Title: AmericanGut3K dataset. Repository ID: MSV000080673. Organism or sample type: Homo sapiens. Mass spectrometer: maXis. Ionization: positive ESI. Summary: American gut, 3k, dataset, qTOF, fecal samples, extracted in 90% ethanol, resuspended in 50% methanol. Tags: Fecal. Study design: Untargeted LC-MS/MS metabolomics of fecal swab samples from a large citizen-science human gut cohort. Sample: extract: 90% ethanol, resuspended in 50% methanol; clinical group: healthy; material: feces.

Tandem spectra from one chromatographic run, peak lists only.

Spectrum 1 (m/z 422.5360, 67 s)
ProductMz,int
103.9322,46.9
122.0634,38.3
130.9994,23.5
149.0040,27.1
167.0211,43.2
168.0295,37.0
171.9759,30.9
201.9732,24.7
208.9660,30.9
242.9882,30.9
291.9496,30.9
292.9375,33.3
293.0413,29.6
302.9504,24.7
305.8889,45.7
311.9438,29.6
330.9612,42.0
333.8868,29.6
340.1787,28.4
342.0921,27.1
368.9908,33.3
375.1198,40.7
377.0142,100.0
379.0522,55.6
386.0191,27.1
397.0338,55.6
413.9672,28.4
420.2900,27.1

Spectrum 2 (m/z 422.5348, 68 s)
ProductMz,int
130.9995,62.7
137.0097,50.8
149.0192,42.4
149.9544,61.0
176.0661,57.6
185.0298,83.1
207.8985,49.1
209.0409,47.5
230.0473,69.5
246.1322,44.1
254.0370,35.6
269.9438,76.3
277.0246,59.3
288.9376,54.2
289.0286,37.3
309.9500,55.9
329.0499,37.3
331.9596,39.0
332.0056,39.0
335.9841,45.8
337.9535,55.9
352.9648,42.4
364.0134,54.2
376.2236,37.3
376.7560,67.8
377.0514,100.0
387.0316,37.3
393.9769,42.4

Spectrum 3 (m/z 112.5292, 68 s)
ProductMz,int
75.0095,23.1
82.9726,6.5
84.0197,12.5
93.0206,100.0
97.0035,9.7
98.9482,9.0
99.0203,40.5
102.0289,9.7

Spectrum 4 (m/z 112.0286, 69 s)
ProductMz,int
75.0106,13.8
83.0494,5.8
84.0149,17.8
93.0200,97.4
97.0377,5.6
99.0205,24.5
108.0248,9.1
112.0288,100.0

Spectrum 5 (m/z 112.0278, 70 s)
ProductMz,int
75.0098,7.7
84.0177,25.3
90.0157,7.1
93.0211,92.3
99.0195,45.0
106.0144,4.7
107.0202,5.3
112.0285,100.0

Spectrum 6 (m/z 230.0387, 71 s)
ProductMz,int
80.9463,58.1
95.0243,41.9
107.0139,76.7
120.9756,51.2
131.0034,62.8
136.9263,67.4
140.9234,60.5
152.9799,51.2
167.1058,37.2
172.9543,79.1
174.9654,48.8
178.1057,90.7
189.0105,37.2
192.0606,58.1
199.0056,65.1
207.9498,41.9
209.0915,67.4
212.0402,100.0
214.1467,41.9

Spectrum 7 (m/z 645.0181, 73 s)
ProductMz,int
199.9982,55.1
209.0970,73.5
238.0517,32.7
344.0095,100.0
359.0089,63.3
383.0738,63.3
391.0818,42.9
417.3381,44.9
423.0321,51.0
444.9757,32.7
453.0654,55.1
458.8877,69.4
475.5319,59.2
504.9300,32.7
506.9664,49.0
557.0092,40.8
557.1287,36.7
570.9849,42.9
573.7418,32.7
574.8461,40.8
591.5140,61.2
616.9988,51.0

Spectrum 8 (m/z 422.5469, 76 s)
ProductMz,int
89.0588,28.0
131.0018,100.0
149.0116,62.6
157.0195,30.7
167.0276,64.0
182.9479,48.0
243.9321,37.3
246.9218,26.7
250.9302,28.0
253.9424,29.3
255.1337,33.3
261.0551,41.3
274.9308,28.0
308.9221,37.3
319.1520,44.0
323.0709,28.0
348.9427,33.3
351.2056,28.0
355.0297,40.0
355.9513,37.3
366.1575,33.3
367.8105,37.3
374.9496,33.3
377.0214,90.7
385.0431,52.0
386.1716,28.0
393.9661,56.0
416.9580,29.3

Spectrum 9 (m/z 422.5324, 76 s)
ProductMz,int
86.9762,17.6
111.0457,17.6
148.9937,24.8
149.0153,62.4
179.0291,25.6
208.0507,26.4
221.1544,20.0
227.2003,20.0
231.9406,23.2
233.0564,20.8
245.9384,19.2
246.9890,23.2
248.9084,18.4
271.0390,24.0
279.0501,21.6
280.9199,21.6
290.9336,17.6
292.9901,18.4
305.0721,23.2
311.8956,19.2
324.2903,25.6
330.1396,22.4
332.0513,32.8
333.8770,19.2
376.1421,21.6
376.2932,19.2
377.0154,100.0
380.1156,19.2

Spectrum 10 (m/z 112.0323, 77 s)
ProductMz,int
75.0457,13.2
82.9777,10.9
84.0195,15.6
86.9527,7.0
90.0140,27.2
93.0213,100.0
96.0020,6.6
99.0224,66.5

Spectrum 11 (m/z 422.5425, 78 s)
ProductMz,int
131.0000,53.0
149.0121,100.0
152.0748,19.1
154.9423,32.2
166.0504,21.7
167.9448,23.5
169.0211,20.9
176.0699,24.4
178.9534,30.4
189.9610,18.3
195.0147,21.7
209.1116,24.4
230.9655,26.1
244.1026,20.0
246.9780,19.1
260.9969,18.3
274.0774,20.0
274.9331,32.2
289.9350,24.4
291.1586,20.9
297.1109,20.9
320.1789,24.4
362.2605,32.2
376.7440,28.7
377.0107,49.6
379.8877,19.1
397.0299,91.3
400.2287,26.1

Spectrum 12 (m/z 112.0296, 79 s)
ProductMz,int
75.0110,7.0
82.9811,7.5
84.0142,12.7
90.0148,7.5
93.0207,92.8
99.0197,35.3
100.0227,9.0
100.9901,6.5
103.0213,9.3
108.0241,7.0
109.0181,8.3
112.0290,100.0

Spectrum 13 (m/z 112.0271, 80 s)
ProductMz,int
82.9817,15.9
84.0142,29.5
90.0165,16.9
93.0208,100.0
97.0082,6.3
99.0198,45.4
100.0213,9.8
101.9714,4.9
112.0299,91.6

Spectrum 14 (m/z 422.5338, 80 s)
ProductMz,int
112.9917,35.4
131.0036,73.8
134.0164,32.3
149.0165,93.8
167.0243,60.0
196.9229,33.8
199.0856,35.4
206.9042,35.4
222.9809,33.8
234.1297,32.3
252.9333,47.7
267.9345,33.8
278.9490,33.8
284.9552,32.3
287.9535,46.1
289.9348,78.5
290.0770,33.8
305.0636,44.6
316.9946,64.6
329.0209,61.5
331.1446,35.4
358.0165,43.1
360.0808,35.4
373.9730,41.5
376.9179,64.6
377.0193,100.0
381.2116,43.1
386.0269,44.6

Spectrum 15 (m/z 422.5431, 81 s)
ProductMz,int
112.9888,28.0
114.0545,24.7
132.0027,24.7
134.0988,37.6
149.0109,45.2
167.0214,37.6
190.0484,41.9
196.0102,28.0
196.9884,35.5
207.0523,31.2
207.9540,25.8
212.0842,24.7
214.9514,34.4
247.9464,37.6
260.0318,28.0
269.9427,29.0
289.9511,31.2
328.0000,35.5
329.8170,26.9
351.0732,30.1
376.4501,26.9
377.0190,100.0
378.0310,36.5
379.9017,28.0
387.0257,25.8
392.2583,26.9
393.9690,28.0
405.1384,31.2

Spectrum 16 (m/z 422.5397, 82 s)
ProductMz,int
131.0027,100.0
149.0136,93.9
167.0238,95.4
168.0253,21.4
181.9717,25.2
185.0312,19.8
192.0713,24.4
231.0856,16.0
244.9237,31.3
246.9276,14.5
256.9818,15.3
283.0030,22.9
289.9324,16.0
290.0001,31.3
313.9460,21.4
331.9565,45.0
332.0141,15.3
332.1121,19.1
345.4215,29.0
350.9041,36.6
355.9203,17.6
372.9245,15.3
377.0161,67.2
377.9893,20.6
382.1295,16.8
391.9768,19.8
393.8912,16.8
395.9633,15.3

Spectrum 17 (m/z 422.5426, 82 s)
ProductMz,int
131.0021,64.4
132.9983,15.8
140.0740,28.2
149.0112,39.6
150.0149,16.4
151.0050,14.1
167.0242,26.0
184.9903,22.0
197.0168,13.0
222.9982,13.0
246.9170,11.9
278.9282,15.3
292.9222,17.5
298.9269,12.4
317.9868,19.2
328.9388,11.9
329.0851,12.4
331.0381,11.9
331.2140,19.8
332.2365,16.9
357.9917,18.1
363.0998,16.9
365.0039,20.3
371.9720,19.2
375.2269,12.4
377.0116,100.0
386.0187,39.0
391.9677,12.4

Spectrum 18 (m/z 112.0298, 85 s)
ProductMz,int
75.0108,7.3
84.0137,26.1
88.9508,6.2
90.0150,6.6
93.0208,51.4
99.0192,13.2
100.9920,5.3
112.0287,100.0

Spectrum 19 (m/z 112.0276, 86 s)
ProductMz,int
76.0473,4.6
84.0141,17.2
90.0141,10.7
91.9769,4.6
93.0195,67.2
99.0217,27.0
102.0256,5.5
103.0222,4.3
106.0275,6.5
108.0710,2.3
112.0284,100.0

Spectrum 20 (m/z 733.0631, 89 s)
ProductMz,int
131.0052,8.9
167.0249,19.1
191.9610,8.6
377.0056,17.1
377.3660,7.8
386.0260,9.7
397.0263,13.6
397.9688,13.6
422.4527,9.7
439.4445,13.2
462.7708,8.2
487.1342,9.7
504.9332,11.3
520.2591,14.4
563.0527,8.6
588.1063,8.2
602.0223,24.1
602.9521,10.9
611.4330,9.7
622.0317,35.8
623.0425,16.7
626.4503,12.1
629.9186,13.2
640.9911,8.2
644.0093,100.0
645.0262,10.1
650.0095,16.7
695.9958,10.1

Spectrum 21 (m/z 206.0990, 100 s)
ProductMz,int
107.0523,3.8
108.9184,3.2
115.0374,3.1
118.0669,17.4
130.0680,5.6
141.0365,3.7
142.0599,3.1
144.0778,9.5
146.0590,34.9
147.0626,6.0
159.0927,7.9
170.0570,3.2
188.0714,100.0
189.0752,5.1
195.9427,4.1

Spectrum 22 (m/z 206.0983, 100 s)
ProductMz,int
118.0634,7.7
132.0808,4.4
133.0914,3.4
143.0705,3.2
144.0811,11.3
146.0599,48.2
155.0600,5.4
159.0937,8.5
170.0648,11.4
188.0704,100.0
188.1158,3.2
189.0701,3.8

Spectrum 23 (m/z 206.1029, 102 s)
ProductMz,int
115.0541,4.3
118.0669,7.1
130.0649,4.8
132.0882,3.1
144.0831,9.2
146.0607,31.6
159.0935,3.6
170.0597,7.3
188.0716,100.0
189.0777,16.2

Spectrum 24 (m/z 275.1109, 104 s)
ProductMz,int
112.1235,3.4
124.1141,4.0
129.1007,7.3
140.0331,4.5
163.0275,2.6
182.9556,14.4
190.9594,3.1
190.9993,2.6
203.0748,2.6
215.0589,5.0
219.0555,4.0
230.1376,3.2
236.9975,2.2
237.0515,2.9
247.1638,3.6
258.1441,3.7
259.1117,3.9
273.0974,3.0
275.1105,100.0

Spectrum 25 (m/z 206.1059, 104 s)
ProductMz,int
118.0652,6.6
132.0784,6.9
144.0770,5.2
146.0603,25.4
159.0943,5.6
160.0756,4.5
170.0570,8.4
178.9970,3.4
188.0697,100.0
189.0743,19.0

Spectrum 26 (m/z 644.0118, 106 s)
ProductMz,int
202.0583,8.2
217.0911,9.5
221.0945,7.9
278.9004,7.9
325.0796,7.5
337.2120,10.5
398.8813,6.2
422.0015,10.2
448.6782,10.2
465.0139,5.9
487.0955,6.6
496.9781,10.2
507.9560,5.2
530.0771,9.8
532.9396,7.9
552.8019,10.5
582.0115,6.9
612.2578,9.2
641.5098,7.2
644.0137,100.0

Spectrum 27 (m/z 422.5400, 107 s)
ProductMz,int
86.0954,36.0
100.9933,76.4
116.9839,31.5
131.0045,94.4
135.1146,37.1
139.9947,31.5
149.0119,100.0
150.0134,38.2
177.1074,25.9
180.9693,25.9
198.1159,33.7
224.1324,34.8
229.9146,40.5
237.9724,29.2
265.9411,56.2
285.1348,25.9
287.9421,38.2
310.9621,25.9
332.0883,42.7
335.0976,29.2
336.9576,52.8
344.0726,33.7
355.9538,25.9
368.1935,31.5
376.6918,46.1
376.9953,38.2
378.9213,30.3
403.1016,34.8

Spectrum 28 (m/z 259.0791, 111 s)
ProductMz,int
84.0439,16.4
111.0416,20.7
112.9941,19.8
119.0019,24.1
131.0029,56.9
149.0132,100.0
161.1308,29.3
166.9764,99.1
167.0223,92.2
168.1472,18.1
184.9897,75.9
190.9602,18.1
209.0440,16.4
223.0499,93.9
241.0716,26.7
249.0191,13.8
257.2604,14.7

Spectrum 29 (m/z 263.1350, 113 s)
ProductMz,int
105.0362,4.5
127.0405,3.1
160.0761,4.0
208.0957,3.1
209.1167,3.2
229.0197,3.6
261.1312,100.0
263.1343,23.2

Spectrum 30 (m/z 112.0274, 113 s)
ProductMz,int
79.0193,6.8
84.0151,29.7
90.0173,3.4
93.0206,100.0
99.0200,15.4
106.0272,11.2
107.0140,6.5
112.0289,68.8

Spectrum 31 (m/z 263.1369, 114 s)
ProductMz,int
112.0637,3.0
131.0610,3.5
147.0510,3.0
150.0524,5.7
206.9908,3.0
261.1300,100.0
263.1384,28.0

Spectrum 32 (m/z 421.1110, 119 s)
ProductMz,int
118.9984,12.5
147.0754,14.6
149.0136,61.5
167.0221,45.3
183.9840,12.0
185.9468,16.7
205.1044,16.1
248.9134,13.0
252.0083,13.0
266.9244,16.7
272.3267,15.1
287.9554,12.5
290.1060,12.5
304.1379,16.1
327.9959,13.5
331.9506,13.0
351.9848,13.5
352.9687,16.1
355.9538,16.1
375.9616,20.8
377.0277,36.5
380.7762,25.5
381.2521,15.6
388.9291,14.1
398.4887,12.5
398.9492,17.7
415.9651,15.6
421.1078,100.0

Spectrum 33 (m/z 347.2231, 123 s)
ProductMz,int
102.0907,100.0
103.0951,20.4
123.0885,8.4
123.1169,61.0
128.1047,8.4
165.0532,15.3
183.1029,9.1
184.0602,9.7
190.0462,7.1
202.0815,6.2
210.9328,9.4
226.9570,7.8
230.1302,7.8
242.0832,6.8
246.9164,9.7
254.0735,5.8
256.8810,8.4
280.0713,9.1
284.0863,9.1
292.9056,9.7
298.9864,10.4
301.1486,8.4
309.0265,6.2
311.1677,6.5
327.9521,10.7
338.1188,7.1
345.1506,7.8
347.2253,38.0

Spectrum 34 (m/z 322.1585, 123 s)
ProductMz,int
140.0836,3.4
171.1398,4.8
190.1273,3.8
207.0697,3.0
217.0032,3.5
303.1005,4.3
303.1422,100.0
304.1463,22.8
305.1491,4.1
322.1585,25.8

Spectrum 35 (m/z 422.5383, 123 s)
ProductMz,int
92.0203,19.2
111.0465,22.3
131.0022,23.8
135.0395,24.6
149.0098,41.5
166.9817,20.0
167.0231,21.5
167.9984,21.5
185.0998,23.8
212.9154,18.5
214.1016,30.8
221.9399,21.5
234.9963,18.5
247.9333,22.3
269.1638,23.1
277.1516,20.8
287.9501,18.5
289.9392,18.5
290.9277,37.7
298.7210,22.3
350.6891,30.8
351.0217,20.0
351.9499,19.2
367.0136,23.8
377.0209,100.0
386.0313,26.1
405.1795,21.5
406.3908,19.2

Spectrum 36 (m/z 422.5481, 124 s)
ProductMz,int
82.9802,17.8
86.9751,20.7
98.9774,25.2
130.0856,40.7
131.0033,71.9
131.0505,20.7
134.9972,33.3
140.0663,20.7
149.0107,82.2
169.0023,25.2
183.0096,20.7
185.0629,20.7
193.2060,29.6
207.0633,20.7
212.0038,28.9
226.1042,23.7
238.0119,22.2
245.0480,28.1
247.0998,18.5
247.9333,20.0
291.9681,23.7
296.1167,23.7
300.0270,23.7
352.1641,18.5
368.1194,25.9
376.7417,41.5
377.0192,100.0
393.9745,23.7

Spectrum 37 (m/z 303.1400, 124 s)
ProductMz,int
107.0871,9.6
126.0899,8.1
131.0042,20.8
131.0834,5.1
137.0569,7.9
171.0317,8.7
174.9827,5.6
195.1007,7.9
199.1749,5.6
211.0656,7.9
227.1768,8.1
229.0095,8.7
232.1186,6.2
256.1373,7.3
257.1163,6.2
266.1119,8.7
280.8868,5.6
299.0515,7.0
301.0839,7.3
301.1403,6.5
303.1419,100.0

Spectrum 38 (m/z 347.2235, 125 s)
ProductMz,int
81.0047,6.1
84.0793,8.5
102.0914,100.0
103.0944,11.7
123.1178,17.5
128.1067,10.2
134.0928,9.4
145.0452,6.4
151.0116,9.1
153.0548,9.4
163.0515,5.8
167.0652,6.7
169.0358,6.4
184.1683,8.2
193.0303,7.6
214.0786,12.9
228.0298,5.8
233.0683,8.2
243.0552,5.8
250.0971,7.6
270.0989,7.6
273.1306,8.5
283.8688,7.0
303.0500,9.1
305.1396,7.3
329.0540,7.6
329.1889,8.2
345.1783,10.8

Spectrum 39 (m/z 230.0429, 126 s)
ProductMz,int
86.0950,7.0
110.0732,5.2
129.1014,9.0
134.0574,7.3
135.1100,9.3
137.0986,7.0
143.0053,5.2
143.9848,6.1
173.9923,6.4
180.9980,18.6
187.9263,7.6
193.1007,7.3
194.1184,4.7
227.8452,4.7
230.0431,100.0

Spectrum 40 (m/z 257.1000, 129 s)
ProductMz,int
121.0838,3.9
131.0018,3.2
133.0913,5.1
149.0197,4.4
172.9775,3.5
181.0366,4.1
184.9869,5.5
202.0374,2.8
202.9909,5.5
205.0134,3.5
208.1376,4.9
223.0511,14.8
239.1478,3.7
257.1003,100.0

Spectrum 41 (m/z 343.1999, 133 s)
ProductMz,int
86.0949,50.8
89.0642,44.6
124.0751,49.2
127.0531,53.8
131.0058,50.8
136.0792,38.5
144.0845,43.1
149.0999,56.9
165.1098,36.9
186.9438,49.2
188.0276,46.2
198.1103,56.9
217.0362,46.2
225.1362,100.0
228.0476,41.5
233.0049,38.5
239.1260,58.5
242.8936,38.5
254.0380,53.8
257.0222,46.2
265.0693,47.7
283.1800,46.2
296.1039,38.5
298.1373,49.2
325.2014,53.8
327.1231,46.2
341.1132,67.7
341.1825,64.7

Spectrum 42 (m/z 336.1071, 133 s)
ProductMz,int
143.0707,17.8
164.9811,21.7
185.0611,20.1
185.0848,31.0
189.0512,27.9
190.0546,18.6
192.0015,22.5
195.0577,23.3
199.1273,17.8
203.0571,24.8
211.1403,18.6
216.9948,22.5
233.0737,17.8
244.9473,17.0
244.9990,23.3
263.0071,31.0
266.0987,23.3
276.1119,17.8
277.0953,24.0
280.8879,23.3
291.0761,29.5
292.1049,19.4
295.0139,22.5
296.1036,17.0
309.1364,28.7
319.2913,20.1
334.1188,100.0
334.2563,19.4

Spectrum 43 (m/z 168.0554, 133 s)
ProductMz,int
84.9606,3.7
89.0588,3.1
122.0449,3.7
125.0948,3.3
125.9845,3.1
126.0386,2.9
130.0522,3.6
134.0284,3.4
135.0494,2.9
139.0514,10.0
143.9996,3.0
146.0405,3.3
148.0603,12.3
151.0926,4.0
155.0504,6.8
168.0543,100.0

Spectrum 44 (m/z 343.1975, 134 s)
ProductMz,int
84.0806,31.1
87.0473,38.9
89.0561,27.8
114.0528,31.1
125.0582,30.0
128.1454,25.6
130.0894,52.2
133.0877,34.4
149.0103,35.6
149.0861,34.4
152.0719,41.1
155.1113,33.3
161.0108,27.8
163.0795,36.7
182.0990,37.8
184.0072,23.3
199.1142,32.2
200.1396,35.6
225.0741,31.1
228.1284,61.1
249.0256,27.8
265.1476,35.6
269.0555,35.6
286.9832,25.6
287.0379,36.7
326.1449,27.8
341.1195,100.0
341.1845,27.8

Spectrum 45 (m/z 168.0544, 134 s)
ProductMz,int
84.9619,18.4
104.0320,8.7
117.0411,11.5
121.0572,10.8
126.0439,8.9
132.0442,7.6
133.0166,8.7
139.0560,11.3
143.9761,12.1
143.9949,9.7
145.0170,5.0
148.0601,9.4
151.0356,8.1
168.0552,100.0

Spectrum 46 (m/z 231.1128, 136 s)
ProductMz,int
118.0738,5.1
121.0621,5.7
123.0850,4.2
130.0636,13.0
131.0738,5.5
133.9654,4.9
134.0857,4.2
137.0377,4.4
137.0586,4.2
142.0627,5.5
143.0740,9.1
143.1215,3.8
144.0793,9.5
154.0607,4.4
154.0797,4.4
157.0908,12.8
158.0959,100.0
159.0962,10.2
160.0932,4.6
168.0823,29.4
168.9960,3.5
173.0683,4.4
186.0065,4.7
188.0702,18.1
191.9746,6.4
199.9418,6.8
214.0881,55.1
231.1143,56.2

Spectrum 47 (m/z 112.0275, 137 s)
ProductMz,int
82.9798,6.6
84.0148,32.6
88.9560,6.6
89.0058,7.4
90.0156,16.6
90.9478,5.7
93.0205,100.0
97.0116,5.1
99.0205,38.0
103.0199,8.3
103.0696,11.1
106.0306,8.0
112.0277,27.1

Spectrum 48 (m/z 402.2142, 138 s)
ProductMz,int
145.0487,9.9
146.9733,6.5
151.9823,6.8
162.0755,8.1
169.0952,5.7
175.1165,6.2
176.0912,5.2
188.0608,7.3
202.1046,36.6
203.1171,6.0
226.0622,6.2
226.9296,7.3
228.1249,5.5
231.1135,7.3
233.0338,6.2
238.0690,6.2
250.0929,5.7
254.1656,5.2
287.9445,5.7
292.0373,10.4
299.9346,6.0
343.1999,5.2
347.1572,5.7
354.2397,6.0
356.0238,7.8
357.1002,6.8
378.0048,10.9
402.2133,100.0

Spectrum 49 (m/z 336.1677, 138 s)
ProductMz,int
155.0871,9.1
169.0201,6.2
170.9156,5.6
177.0652,5.1
179.0687,5.6
182.0856,6.4
198.9839,5.4
201.9474,7.8
213.0595,5.4
213.1211,11.0
217.0385,8.8
217.0956,8.3
218.0967,11.8
219.1189,8.8
228.1327,6.4
228.2056,7.5
231.1119,4.8
263.0027,16.9
272.0975,5.6
281.0210,6.4
303.1428,100.0
304.1438,23.9
306.0295,4.3
331.9509,8.3

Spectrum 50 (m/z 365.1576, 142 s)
ProductMz,int
305.1575,5.3
363.1632,100.0
365.1564,75.4

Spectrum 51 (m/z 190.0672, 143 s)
ProductMz,int
90.9548,7.2
93.0715,5.0
103.0378,7.5
111.0803,6.4
125.0105,8.6
127.0470,13.1
138.1491,7.2
145.0899,8.4
148.0568,11.4
155.0498,8.9
161.0638,17.0
167.0278,7.8
167.9683,5.6
181.0370,4.7
190.0670,100.0
